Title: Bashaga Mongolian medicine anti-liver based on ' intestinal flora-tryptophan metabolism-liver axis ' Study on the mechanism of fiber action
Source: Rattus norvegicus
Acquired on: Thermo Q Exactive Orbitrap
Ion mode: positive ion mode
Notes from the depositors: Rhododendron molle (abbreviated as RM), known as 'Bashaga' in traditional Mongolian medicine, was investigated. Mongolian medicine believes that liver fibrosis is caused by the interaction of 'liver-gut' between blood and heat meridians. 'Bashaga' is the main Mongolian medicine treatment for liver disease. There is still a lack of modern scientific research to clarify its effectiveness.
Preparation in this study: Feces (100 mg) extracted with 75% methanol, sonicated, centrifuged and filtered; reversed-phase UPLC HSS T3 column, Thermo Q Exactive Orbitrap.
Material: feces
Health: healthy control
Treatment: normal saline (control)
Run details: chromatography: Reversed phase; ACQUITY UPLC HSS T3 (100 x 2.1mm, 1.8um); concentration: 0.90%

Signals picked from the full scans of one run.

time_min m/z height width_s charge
1.18 288.1191 4.5e5 15 -
1.18 232.1408 4.0e5 13 -
1.18 168.1499 2.4e5 8 -
1.18 170.0928 2.4e5 11 -
1.22 309.1658 1.2e6 15 -
1.22 158.0927 5.9e5 15 -
1.22 272.1972 4.9e5 13 -
1.22 257.1246 3.6e5 19 -
1.22 318.1300 2.7e5 11 -
1.22 165.9833 1.8e5 8 -
1.22 114.9567 1.1e5 9 -
1.25 262.0495 2.1e6 11 -
1.25 273.1447 1.8e6 13 1
1.25 291.1553 1.4e6 13 -
1.25 392.1666 1.3e6 13 -
1.25 319.1505 6.1e5 13 -
1.25 276.1558 4.6e5 32 -
1.25 280.1296 4.4e5 8 -
1.25 349.1607 4.3e5 11 -
1.25 274.1403 4.0e5 13 -
1.25 176.9723 2.4e5 13 -
1.25 205.0863 2.2e5 13 -
1.29 131.9301 2.0e6 8 -
1.29 216.0635 1.8e6 11 -
1.29 189.1349 1.6e6 8 -
1.29 149.9406 1.6e6 11 -
1.29 304.1506 1.4e6 15 -
1.29 224.1131 1.3e6 11 -
1.29 237.9566 1.2e6 8 -
1.29 305.1247 1.1e6 11 -
1.29 234.1087 1.0e6 13 -
1.29 303.1554 1.0e6 13 -
1.29 205.1550 9.7e5 8 -
1.29 134.0603 9.0e5 8 -
1.29 219.1704 8.9e5 8 -
1.29 203.1394 8.5e5 13 -
1.29 219.1342 7.8e5 13 -
1.29 272.1244 7.2e5 13 -
1.29 228.0981 6.5e5 21 -
1.29 136.0971 6.4e5 11 -
1.29 302.1350 6.1e5 25 -
1.29 304.1613 6.1e5 11 -
1.29 151.9377 5.6e5 8 -
1.29 286.1763 5.5e5 13 -
1.29 246.1565 5.5e5 13 -
1.29 229.1549 5.1e5 10 -
1.29 276.1671 4.9e5 6 -
1.29 244.1295 4.8e5 13 -
1.29 230.1866 4.1e5 13 -
1.29 166.1076 4.0e5 8 -
1.29 249.1447 4.0e5 11 -
1.29 210.0433 4.0e5 11 -
1.29 304.1869 3.9e5 13 -
1.29 175.1444 3.9e5 13 -
1.29 269.1246 3.9e5 8 -
1.29 240.0982 3.8e5 8 -
1.29 303.1776 3.7e5 8 -
1.29 285.1561 3.5e5 8 -
1.29 263.0877 3.3e5 11 -
1.29 293.1709 2.9e5 8 -
1.29 242.1865 2.7e5 8 -
1.29 359.1564 2.7e5 11 -
1.29 471.2192 2.2e5 11 -
1.32 198.0975 2.1e6 10 -
1.32 164.0921 1.7e6 10 -
1.32 289.1509 1.6e6 17 -
1.32 132.0658 1.4e6 11 -
1.32 180.0869 1.4e6 15 -
1.32 192.1233 1.4e6 15 -
1.32 272.9637 1.3e6 8 -
1.32 262.1401 1.3e6 13 -
1.32 194.1027 1.1e6 8 -
1.32 247.1655 1.0e6 15 -
1.32 198.0849 9.8e5 8 -
1.32 200.0444 9.7e5 10 -
1.32 208.0306 9.6e5 6 -
1.32 333.1658 9.2e5 12 -
1.32 200.1760 8.8e5 8 -
1.32 199.0253 8.7e5 8 -
1.32 233.9824 8.0e5 12 -
1.32 204.0976 8.0e5 10 -
1.32 214.1188 7.1e5 11 -
1.32 196.1084 6.7e5 10 -
1.32 143.0192 5.6e5 8 -
1.32 261.1449 5.5e5 19 -
1.32 260.1972 5.2e5 21 -
1.32 215.9718 5.2e5 10 -
1.32 167.0818 5.2e5 8 -
1.32 253.0007 4.9e5 10 -
1.32 344.1456 4.7e5 19 -
1.32 279.0004 4.5e5 12 -
1.32 220.9746 4.3e5 8 -
1.32 262.9852 4.2e5 19 -
1.32 226.1188 3.8e5 12 -
1.32 259.1292 3.7e5 23 -
1.32 275.1240 3.7e5 23 -
1.32 120.1023 3.4e5 13 -
1.32 229.1186 3.3e5 27 -
1.32 326.1451 3.3e5 13 -
1.32 239.1140 3.1e5 12 -
1.32 197.9614 3.0e5 8 -
1.32 217.1550 3.0e5 15 -
1.32 284.9921 1.8e5 11 -
1.36 113.0715 1.9e6 10 -
1.36 166.0536 1.8e6 8 -
1.36 134.0814 1.7e6 15 -
1.36 294.0035 1.5e6 10 -
1.36 234.9902 1.5e6 12 -
1.36 330.1188 1.4e6 8 -
1.36 275.1604 9.1e5 15 -
1.36 298.0970 8.4e5 10 -
1.36 316.1032 6.9e5 12 -
1.36 245.0771 6.5e5 17 -
1.36 363.1765 5.9e5 10 -
1.36 130.0978 5.0e5 15 -
1.36 415.0537 4.9e5 12 -
1.36 448.1928 4.8e5 8 -
1.36 233.1499 4.8e5 10 -
1.36 286.1400 4.8e5 21 -
1.36 252.1083 4.1e5 21 -
1.36 383.1236 4.0e5 8 -
1.36 302.1715 3.9e5 8 -
1.36 268.1396 3.9e5 8 -
1.36 207.0980 3.8e5 10 -
1.36 332.1453 3.4e5 21 -
1.36 151.0869 3.0e5 10 -
1.36 235.1291 2.4e5 8 -
1.39 174.0223 2.1e6 8 -
1.39 208.1183 2.0e6 12 -
1.39 421.0198 1.8e6 6 -
1.39 240.9563 1.7e6 8 -
1.39 295.0117 1.6e6 10 -
1.39 218.1026 1.5e6 19 -
1.39 132.9586 1.5e6 25 -
1.39 219.0352 1.2e6 10 -
1.39 355.0326 1.1e6 10 -
1.39 193.0254 1.1e6 8 -
1.39 204.9797 9.9e5 10 -
1.39 173.0924 9.7e5 19 -
1.39 144.9586 9.3e5 14 -
1.39 358.1613 8.6e5 8 -
1.39 220.0818 8.3e5 12 -
1.39 307.1502 8.1e5 17 -
1.39 206.1390 8.0e5 10 -
1.39 325.0221 7.7e5 10 -
1.39 177.0873 7.5e5 12 -
1.39 275.1353 6.9e5 8 -
1.39 402.1623 6.8e5 17 -
1.39 158.0815 6.4e5 25 -
1.39 308.1343 6.3e5 17 -
1.39 114.0555 6.3e5 10 -
1.39 238.1287 5.9e5 10 -
1.39 243.1455 5.9e5 12 -
1.39 314.1350 5.6e5 10 -
1.39 292.1141 5.0e5 15 -
1.39 248.9898 4.6e5 8 -
1.39 203.9720 4.2e5 10 -
1.39 230.1025 4.1e5 19 -
1.39 282.1188 4.0e5 19 -
1.39 264.1082 3.8e5 21 -
1.39 167.9746 3.8e5 8 -
1.39 290.0873 3.4e5 12 -
1.39 276.1921 3.3e5 12 -
1.39 228.0869 3.1e5 12 -
1.39 185.9614 2.9e5 10 -
1.39 160.0607 2.6e5 8 -
1.39 245.1500 2.3e5 10 -
1.43 174.0765 2.2e6 12 -
1.43 186.9691 1.9e6 12 -
1.43 175.1080 1.7e6 17 -
1.43 162.0763 1.7e6 14 -
1.43 277.0008 1.6e6 15 -
1.43 250.1288 1.5e6 17 -
1.43 164.9848 1.5e6 8 -
1.43 490.1773 1.5e6 8 -
1.43 173.0424 1.5e6 10 -
1.43 216.1234 1.4e6 12 -
1.43 206.9953 1.3e6 8 -
1.43 203.1029 1.3e6 15 -
1.43 432.1718 1.1e6 17 -
1.43 220.1183 1.1e6 19 -
1.43 202.1917 1.1e6 8 -
1.43 178.0201 9.2e5 6 -
1.43 248.1242 9.0e5 8 -
1.43 115.0395 8.9e5 15 -
1.43 338.1824 8.8e5 8 -
1.43 236.1131 8.5e5 19 -
1.43 213.1237 8.2e5 15 -
1.43 267.1081 8.2e5 8 -
1.43 133.0498 7.9e5 12 -
1.43 161.0297 6.5e5 15 -
1.43 192.0869 6.4e5 17 -
1.43 300.1293 6.3e5 26 -
1.43 133.0598 6.2e5 12 -
1.43 129.0662 6.1e5 12 -
1.43 307.0115 5.9e5 8 -
1.43 307.1137 5.7e5 10 -
1.43 273.0821 5.6e5 8 -
1.43 462.1821 5.5e5 12 -
1.43 168.0870 5.4e5 8 -
1.43 150.0764 5.3e5 8 -
1.43 216.9797 5.1e5 17 -
1.43 291.1189 5.0e5 17 -
1.43 258.0979 4.9e5 12 -
1.43 256.1292 4.8e5 14 -
1.43 218.1138 4.6e5 19 -
1.43 102.0919 4.6e5 21 -
1.43 189.0873 3.5e5 21 -
1.43 135.9456 3.4e5 23 -
1.43 333.1768 2.7e5 12 -
1.46 274.0923 2.2e6 10 -
1.46 396.0352 2.1e6 12 -
1.46 397.0432 2.0e6 10 -
1.46 244.0795 1.9e6 10 -
1.46 310.1135 1.9e6 10 -
1.46 342.1399 1.9e6 10 -
1.46 266.0655 1.8e6 8 -
1.46 337.0219 1.6e6 15 -
1.46 221.1135 1.6e6 8 -
1.46 266.1237 1.5e6 12 -
1.46 446.1872 1.5e6 8 -
1.46 292.1030 1.5e6 10 -
1.46 234.1338 1.4e6 12 -
1.46 161.0924 1.3e6 10 -
1.46 235.0928 1.3e6 10 -
1.46 280.0518 1.2e6 17 -
1.46 265.0465 1.2e6 6 -
1.46 205.0823 1.1e6 10 -
1.46 226.0824 1.1e6 6 -
1.46 126.0553 1.1e6 15 -
1.46 262.1036 1.0e6 10 -
1.46 361.0781 9.3e5 10 -
1.46 547.0961 8.9e5 8 -
1.46 303.1665 8.1e5 10 -
1.46 618.1321 7.9e5 8 -
1.46 198.9691 7.6e5 19 -
1.46 258.0769 7.5e5 6 -
1.46 367.0326 7.3e5 10 -
1.46 619.1163 7.3e5 8 -
1.46 309.5702 7.3e5 6 -
1.46 275.9931 7.0e5 19 -
1.46 109.0290 6.8e5 10 -
1.46 277.1398 6.1e5 23 -
1.46 289.0921 6.1e5 10 -
1.46 411.0985 6.0e5 10 -
1.46 441.0536 5.0e5 13 -
1.46 215.9956 4.5e5 19 -
1.46 324.1292 4.3e5 21 -
1.46 200.0920 4.0e5 15 -
1.46 460.0388 3.9e5 15 -
1.46 362.1551 3.6e5 8 -
1.46 125.0713 2.8e5 19 -
1.46 113.0238 2.3e5 59 -
1.49 487.1660 9.1e5 10 -
1.49 185.0924 9.0e5 10 -
1.49 248.1132 8.6e5 15 -
1.49 317.0916 7.6e5 8 -
1.49 113.0003 7.3e5 10 -
1.49 172.0719 7.2e5 8 -
1.49 187.0716 7.1e5 15 -
1.49 234.0975 6.8e5 21 -
1.49 322.0225 6.7e5 19 -
1.49 254.1138 6.1e5 21 -
1.49 295.1029 5.9e5 15 -
1.49 143.0818 5.8e5 13 -
1.49 232.9746 5.8e5 17 -
1.49 276.0168 5.4e5 19 -
1.49 191.1029 5.4e5 15 -
1.49 330.1396 5.2e5 17 -
1.49 374.1560 5.2e5 12 -
1.49 250.0932 5.2e5 25 -
1.49 317.1456 5.2e5 15 -
1.49 232.0931 5.0e5 12 -
1.49 243.1343 4.8e5 13 -
1.49 258.0063 4.7e5 15 -
1.49 212.1032 4.2e5 25 -
1.49 271.0463 3.8e5 17 -
1.49 265.0926 3.7e5 15 -
1.49 216.0870 3.4e5 17 -
1.49 378.1760 3.2e5 11 -
1.49 263.1241 3.1e5 23 -
1.49 153.1024 3.0e5 17 -
1.49 211.0604 3.0e5 17 -
1.49 335.0950 2.9e5 21 -
1.49 214.0824 2.6e5 23 -
1.53 227.1141 2.1e6 11 -
1.53 114.0667 2.1e6 19 -
1.53 405.1871 2.1e6 9 -
1.53 154.0500 2.0e6 9 -
1.53 131.0454 1.9e6 9 -
1.53 157.0610 1.7e6 13 -
1.53 208.1546 1.7e6 13 -
1.53 249.1084 1.7e6 9 -
1.53 229.1298 1.4e6 13 -
1.53 303.1190 1.4e6 11 -
1.53 144.1023 1.4e6 17 -
1.53 188.0920 1.4e6 23 -
1.53 322.1498 1.3e6 9 -
1.53 233.1134 1.2e6 11 -
1.53 301.1509 1.2e6 13 -
1.53 259.1403 1.2e6 13 -
1.53 184.0608 1.2e6 11 -
1.53 245.1135 1.1e6 13 -
1.53 255.1342 1.1e6 13 -
1.53 253.1296 1.1e6 11 -
1.53 387.1766 1.0e6 9 -
1.53 285.1447 1.0e6 9 -
1.53 216.0982 1.0e6 13 -
1.53 230.1139 9.6e5 15 -
1.53 187.1080 9.6e5 13 -
1.53 232.1182 9.6e5 15 -
1.53 306.1300 9.2e5 9 -
1.53 384.1503 8.8e5 11 -
1.53 197.0559 8.7e5 9 -
1.53 171.0767 8.3e5 13 -
1.53 367.1437 8.1e5 9 -
1.53 527.1587 8.1e5 17 -
1.53 215.1030 7.8e5 17 -
1.53 366.1400 7.7e5 8 -
1.53 170.0814 7.7e5 11 -
1.53 231.0979 7.5e5 17 -
1.53 201.0873 6.9e5 15 -
1.53 321.1294 6.9e5 12 -
1.53 123.0557 6.6e5 17 -
1.53 274.1036 6.4e5 6 -
1.53 274.1875 6.2e5 9 -
1.53 340.1606 6.1e5 9 -
1.53 204.1233 6.1e5 19 -
1.53 242.1026 6.0e5 11 -
1.53 205.1186 6.0e5 27 -
1.53 320.1455 5.8e5 17 -
1.53 222.1342 5.8e5 25 -
1.53 172.1084 5.5e5 11 -
1.53 260.1245 5.5e5 9 -
1.53 258.1451 5.5e5 19 -
1.53 222.0545 5.3e5 9 -
1.53 388.1821 5.1e5 10 -
1.53 306.1552 5.1e5 13 -
1.53 310.1498 5.1e5 17 -
1.53 222.0880 5.0e5 9 -
1.53 284.1242 4.8e5 11 -
1.53 241.1299 4.7e5 10 -
1.53 305.1454 4.5e5 9 -
1.53 391.1827 4.4e5 10 -
1.53 345.1659 4.4e5 9 -
1.53 236.1495 4.4e5 19 -
1.53 172.0971 4.3e5 23 -
1.53 155.0816 4.3e5 9 -
1.53 282.1551 4.3e5 9 -
1.53 255.1453 4.0e5 21 -
1.53 277.1032 3.7e5 10 -
1.53 370.1712 3.7e5 11 -
1.53 159.1132 3.6e5 11 -
1.53 157.0975 3.3e5 17 -
1.53 336.1654 3.3e5 11 -
1.53 201.1237 3.2e5 15 -
1.53 171.1131 3.2e5 11 -
1.53 183.1132 3.2e5 13 -
1.53 217.0823 3.0e5 23 -
1.53 464.1880 2.9e5 9 -
1.53 308.1456 2.8e5 11 -
1.53 261.1086 2.7e5 17 -
1.56 559.0961 2.0e6 15 -
1.56 280.1394 1.8e6 13 -
1.56 272.1719 1.3e6 9 -
1.56 389.1923 1.3e6 9 -
1.56 336.1556 8.2e5 11 -
1.56 217.1187 7.8e5 11 -
1.56 262.1289 7.7e5 17 -
1.56 202.1076 7.5e5 15 -
1.56 188.1032 6.6e5 11 -
1.56 142.0865 6.6e5 15 -
1.56 146.1542 6.3e5 9 -
1.56 315.1553 5.9e5 15 -
1.56 383.0276 5.7e5 17 -
1.56 439.0537 5.6e5 11 -
1.56 174.0876 5.4e5 19 -
1.56 375.1765 5.0e5 9 -
1.56 101.0603 4.8e5 11 -
1.56 248.1495 4.5e5 9 -
1.56 499.0750 4.3e5 13 -
1.56 605.1014 3.9e5 11 -
1.56 131.1183 3.9e5 17 -
1.56 196.0720 3.8e5 9 -
1.56 241.1185 3.6e5 17 -
1.56 186.0876 3.6e5 23 -
1.56 247.1291 3.6e5 9 -
1.56 199.1081 3.6e5 25 -
1.56 135.0919 3.5e5 11 -
1.56 156.0658 3.3e5 19 -
1.56 413.0378 3.3e5 17 -
1.56 269.1133 3.0e5 9 -
1.56 129.0550 2.8e5 38 -
1.56 235.1292 2.5e5 9 -
1.64 172.9774 1.6e6 21 -
1.64 173.9851 1.5e6 13 -
1.64 127.9797 1.0e6 11 -
1.64 104.9639 5.4e5 13 -
1.64 145.9901 4.3e5 15 -
1.64 406.1326 3.6e5 15 -
